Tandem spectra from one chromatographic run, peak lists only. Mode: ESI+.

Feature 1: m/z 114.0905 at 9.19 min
* 114.154 (3)
* 114.126 (16)
* 114.092 (100)
* 114.032 (19)
* 113.963 (54)
* 113.107 (15)

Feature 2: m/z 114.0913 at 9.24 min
* 114.093 (100)
* 90.950 (10)

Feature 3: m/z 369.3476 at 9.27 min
* 327.221 (18)
* 324.113 (20)
* 309.310 (20)
* 309.129 (20)
* 304.938 (22)
* 289.079 (18)
* 287.274 (34)
* 280.254 (17)
* 268.262 (17)
* 259.237 (31)
* 257.223 (47)
* 243.211 (26)
* 240.849 (22)
* 233.227 (20)
* 232.211 (21)
* 231.212 (31)
* 227.062 (26)
* 217.189 (26)
* 215.177 (46)
* 207.209 (20)
* 204.182 (28)
* 203.178 (18)
* 201.156 (19)
* 199.147 (22)
* 177.162 (24)
* 173.136 (25)
* 161.135 (100)
* 159.113 (25)
* 147.120 (66)
* 136.123 (27)
* 121.063 (29)
* 109.104 (18)
* 109.064 (28)
* 105.072 (30)
* 84.956 (24)
* 83.086 (27)

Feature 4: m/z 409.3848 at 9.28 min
* 409.391 (100)
* 407.158 (10)
* 386.242 (15)
* 379.107 (14)
* 371.032 (16)
* 366.312 (6)
* 362.949 (6)
* 359.062 (14)
* 358.233 (18)
* 346.148 (11)
* 328.307 (14)
* 316.999 (10)
* 311.277 (15)
* 311.197 (19)
* 299.272 (17)
* 287.033 (12)
* 271.254 (18)
* 259.124 (15)
* 257.226 (12)
* 255.218 (16)
* 251.119 (20)
* 248.034 (13)
* 229.198 (31)
* 229.000 (15)
* 228.230 (6)
* 204.190 (17)
* 191.180 (17)
* 189.158 (35)
* 181.022 (14)
* 177.162 (5)
* 176.142 (22)
* 175.143 (18)
* 173.136 (10)
* 137.126 (11)
* 121.100 (19)
* 109.099 (23)

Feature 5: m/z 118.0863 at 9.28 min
* 118.257 (3)
* 118.125 (25)
* 118.085 (100)
* 117.982 (11)

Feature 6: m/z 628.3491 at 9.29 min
* 625.479 (12)
* 605.327 (46)
* 601.316 (15)
* 600.332 (39)
* 585.309 (16)
* 584.306 (19)
* 583.324 (35)
* 582.324 (38)
* 565.855 (13)
* 564.968 (11)
* 561.297 (13)
* 542.293 (20)
* 541.282 (100)
* 527.361 (13)
* 525.258 (16)
* 524.283 (18)
* 523.277 (89)
* 506.261 (21)
* 474.946 (13)
* 443.144 (12)
* 385.225 (14)
* 339.217 (11)
* 250.168 (16)
* 236.983 (33)
* 233.976 (12)
* 231.976 (26)
* 221.132 (14)
* 214.971 (21)
* 213.968 (50)
* 195.958 (86)
* 190.950 (27)
* 177.951 (17)
* 172.951 (13)
* 154.941 (13)
* 136.922 (18)
* 117.093 (11)

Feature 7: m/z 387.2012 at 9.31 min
* 387.202 (100)
* 385.317 (5)
* 385.272 (13)
* 344.133 (4)
* 344.026 (5)
* 340.088 (5)
* 339.352 (15)
* 331.203 (9)
* 331.165 (9)
* 286.028 (14)
* 277.136 (10)
* 161.138 (18)
* 136.005 (11)
* 100.075 (11)

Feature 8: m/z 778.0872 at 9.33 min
* 738.062 (8)
* 737.049 (10)
* 736.036 (38)
* 696.007 (9)
* 695.007 (28)
* 693.987 (100)
* 690.964 (9)
* 657.991 (9)
* 581.981 (6)
* 561.986 (9)
* 521.964 (6)
* 472.952 (9)
* 469.972 (9)
* 449.960 (9)
* 429.958 (7)
* 427.956 (7)
* 389.270 (6)
* 374.949 (6)
* 369.341 (10)
* 357.974 (8)
* 355.062 (6)
* 349.258 (6)
* 338.932 (7)
* 317.949 (13)
* 297.953 (7)
* 289.136 (6)
* 279.218 (6)
* 246.921 (8)
* 244.928 (13)
* 234.029 (7)
* 226.906 (7)
* 225.928 (8)
* 177.118 (8)
* 164.964 (6)
* 124.092 (7)
* 117.094 (11)

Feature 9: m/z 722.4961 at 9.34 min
* 719.526 (16)
* 685.433 (15)
* 683.324 (12)
* 664.453 (44)
* 663.452 (100)
* 608.389 (43)
* 607.391 (61)
* 601.278 (13)
* 551.328 (44)
* 496.281 (29)
* 495.268 (37)
* 480.133 (10)
* 436.809 (11)
* 435.191 (18)
* 409.072 (17)
* 384.164 (15)
* 383.244 (11)
* 383.141 (27)
* 369.356 (18)
* 335.868 (11)
* 332.255 (14)
* 331.934 (17)
* 327.080 (66)
* 326.232 (18)
* 297.273 (12)
* 293.177 (10)
* 291.214 (10)
* 279.302 (11)
* 252.132 (14)
* 249.982 (10)
* 219.213 (20)
* 195.039 (12)
* 187.001 (10)
* 177.164 (21)
* 177.088 (18)
* 115.110 (12)

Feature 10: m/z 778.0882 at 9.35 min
* 778.089 (36)
* 775.384 (5)
* 737.062 (9)
* 736.037 (21)
* 694.976 (12)
* 693.994 (100)
* 669.031 (8)
* 664.472 (6)
* 663.450 (5)
* 581.989 (9)
* 579.988 (6)
* 561.973 (13)
* 542.965 (7)
* 541.991 (8)
* 480.415 (6)
* 480.013 (6)
* 439.983 (6)
* 408.962 (5)
* 389.121 (5)
* 369.355 (8)
* 368.022 (5)
* 360.921 (6)
* 327.992 (7)
* 325.165 (7)
* 319.037 (6)
* 278.011 (6)
* 252.223 (7)
* 246.921 (7)
* 245.938 (6)
* 234.183 (6)
* 227.005 (5)
* 215.162 (5)
* 189.161 (7)
* 173.011 (8)
* 163.977 (6)
* 97.097 (8)

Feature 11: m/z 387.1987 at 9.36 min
* 387.203 (100)
* 385.294 (10)
* 385.174 (9)
* 369.251 (11)
* 368.056 (11)
* 361.023 (10)
* 352.255 (12)
* 345.851 (7)
* 342.996 (7)
* 332.093 (5)
* 330.104 (3)
* 329.009 (6)
* 325.175 (11)
* 312.030 (4)
* 274.872 (9)
* 87.054 (11)

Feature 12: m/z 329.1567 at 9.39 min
* 329.157 (100)
* 327.249 (16)
* 327.187 (17)
* 296.317 (16)
* 283.163 (33)
* 282.896 (17)
* 277.225 (13)
* 270.251 (16)
* 262.103 (11)
* 255.124 (29)
* 241.112 (16)
* 227.050 (10)
* 188.972 (15)
* 143.104 (14)
* 108.089 (20)

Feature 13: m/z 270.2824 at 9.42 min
* 252.249 (95)
* 249.255 (88)
* 249.065 (46)
* 247.034 (43)
* 246.972 (66)
* 244.105 (38)
* 242.126 (100)
* 227.976 (45)
* 206.927 (20)
* 186.888 (69)
* 169.156 (91)
* 165.089 (57)
* 160.880 (15)

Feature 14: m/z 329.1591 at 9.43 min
* 327.254 (59)
* 327.171 (65)
* 303.045 (66)
* 300.749 (25)
* 300.258 (30)
* 295.223 (53)
* 265.909 (96)
* 262.934 (49)
* 262.192 (45)
* 256.116 (70)
* 243.972 (59)
* 223.048 (66)
* 191.026 (48)
* 169.080 (100)
* 121.100 (93)
* 116.966 (75)
* 93.070 (100)

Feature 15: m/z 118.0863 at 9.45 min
* 118.084 (100)
* 100.110 (11)
* 97.988 (5)

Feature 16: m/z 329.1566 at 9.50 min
* 329.158 (100)
* 327.144 (16)
* 315.180 (8)
* 306.160 (8)
* 304.064 (9)
* 299.877 (10)
* 281.933 (10)
* 281.055 (8)
* 275.168 (9)
* 261.869 (4)
* 260.936 (10)
* 241.093 (10)
* 233.064 (6)
* 225.111 (16)
* 181.159 (12)
* 95.087 (12)

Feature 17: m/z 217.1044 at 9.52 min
* 217.103 (100)
* 199.956 (21)
* 195.001 (25)
* 192.861 (9)
* 133.967 (19)
* 97.989 (18)

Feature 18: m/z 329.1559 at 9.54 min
* 329.155 (100)
* 325.162 (18)
* 317.176 (22)
* 310.210 (11)
* 309.172 (18)
* 304.927 (15)
* 289.054 (20)
* 281.937 (17)
* 262.926 (13)
* 256.242 (14)
* 203.895 (13)
* 202.897 (26)
* 183.062 (18)

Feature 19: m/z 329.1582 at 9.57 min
* 329.158 (100)
* 327.240 (9)
* 317.147 (18)
* 314.657 (10)
* 311.195 (19)
* 304.925 (21)
* 304.170 (17)
* 303.182 (19)
* 289.172 (31)
* 249.193 (23)
* 239.123 (6)
* 224.113 (26)
* 197.149 (17)
* 181.093 (20)
* 181.032 (19)
* 155.963 (31)
* 84.023 (26)

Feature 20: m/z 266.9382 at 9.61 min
* 261.934 (47)
* 250.120 (17)
* 244.924 (15)
* 243.917 (30)
* 243.067 (11)
* 238.916 (72)
* 233.056 (16)
* 225.899 (6)
* 221.251 (11)
* 220.907 (100)
* 210.905 (12)
* 202.898 (37)
* 202.870 (11)
* 192.919 (12)
* 191.128 (14)
* 184.886 (65)
* 169.935 (18)
* 158.891 (21)
* 156.890 (62)
* 149.008 (23)
* 140.899 (16)

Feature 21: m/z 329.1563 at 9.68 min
* 329.161 (100)
* 327.173 (14)
* 320.278 (8)
* 319.729 (27)
* 315.197 (8)
* 312.190 (15)
* 311.184 (27)
* 309.171 (17)
* 306.066 (9)
* 298.212 (17)
* 297.717 (16)
* 294.191 (12)
* 293.187 (22)
* 289.168 (14)
* 287.147 (27)
* 284.911 (21)
* 283.123 (5)
* 281.880 (15)
* 271.159 (21)
* 266.937 (15)
* 259.906 (16)
* 245.224 (15)
* 237.038 (22)
* 219.221 (27)
* 207.119 (13)
* 198.184 (16)
* 196.150 (17)
* 135.121 (24)
* 130.998 (15)
* 123.116 (16)
* 110.102 (19)
* 93.067 (4)

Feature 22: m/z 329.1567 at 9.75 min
* 329.158 (100)
* 311.188 (22)
* 297.131 (21)
* 292.206 (7)
* 290.230 (21)
* 287.147 (23)
* 275.148 (8)
* 265.138 (8)
* 237.086 (17)
* 211.202 (13)
* 209.116 (14)
* 183.808 (8)
* 160.886 (22)
* 139.112 (14)
* 123.115 (17)
* 95.089 (24)

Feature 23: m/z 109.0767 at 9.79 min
* 109.076 (100)
* 98.511 (20)

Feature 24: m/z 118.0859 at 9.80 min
* 118.087 (100)
* 107.518 (7)

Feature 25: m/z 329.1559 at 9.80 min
* 329.157 (100)
* 327.261 (4)
* 327.172 (10)
* 327.044 (17)
* 313.156 (9)
* 311.199 (9)
* 307.144 (17)
* 305.139 (9)
* 304.936 (6)
* 304.198 (8)
* 297.193 (10)
* 288.152 (16)
* 286.923 (12)
* 285.191 (10)
* 281.064 (10)
* 280.919 (11)
* 270.276 (10)
* 255.100 (4)
* 243.943 (9)
* 233.908 (4)
* 217.915 (9)
* 207.121 (8)
* 189.075 (13)
* 183.063 (15)
* 165.055 (7)
* 153.132 (9)
* 131.084 (15)
* 111.114 (12)
* 87.960 (4)

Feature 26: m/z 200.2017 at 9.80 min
* 200.198 (100)
* 178.955 (10)
* 177.963 (12)
* 176.959 (18)
* 158.034 (11)
* 158.005 (7)
* 133.990 (14)
* 115.963 (20)
* 100.077 (12)

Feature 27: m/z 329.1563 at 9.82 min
* 329.160 (100)
* 327.219 (10)
* 297.186 (12)
* 292.082 (6)
* 289.082 (12)
* 286.318 (7)
* 283.166 (16)
* 273.181 (14)
* 272.935 (15)
* 268.927 (7)
* 265.065 (13)
* 257.122 (3)
* 221.112 (3)
* 209.043 (11)
* 208.031 (12)
* 175.224 (4)
* 174.889 (15)
* 125.123 (11)
* 95.085 (8)

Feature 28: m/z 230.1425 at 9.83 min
* 230.141 (100)
* 228.232 (20)
* 204.014 (18)
* 200.968 (12)
* 193.125 (20)
* 97.988 (16)

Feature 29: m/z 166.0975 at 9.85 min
* 166.094 (100)
* 143.995 (19)
* 124.084 (14)
* 120.981 (14)
* 84.959 (15)

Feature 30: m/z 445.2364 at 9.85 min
* 445.238 (100)
* 443.344 (11)
* 443.259 (29)
* 443.173 (13)
* 442.461 (16)
* 399.237 (21)
* 388.175 (8)
* 359.256 (25)
* 356.204 (11)
* 323.168 (11)
* 319.174 (13)
* 265.185 (14)
* 255.117 (12)
* 241.105 (19)
* 218.823 (8)
* 177.013 (4)
* 176.181 (7)

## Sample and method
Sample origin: Homo sapiens
Instrument: maXis
Preparation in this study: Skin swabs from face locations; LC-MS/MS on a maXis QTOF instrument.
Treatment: Colgate facial cleanser
Time: day 14, 0 hours after use
Material: facial skin swab
Dataset: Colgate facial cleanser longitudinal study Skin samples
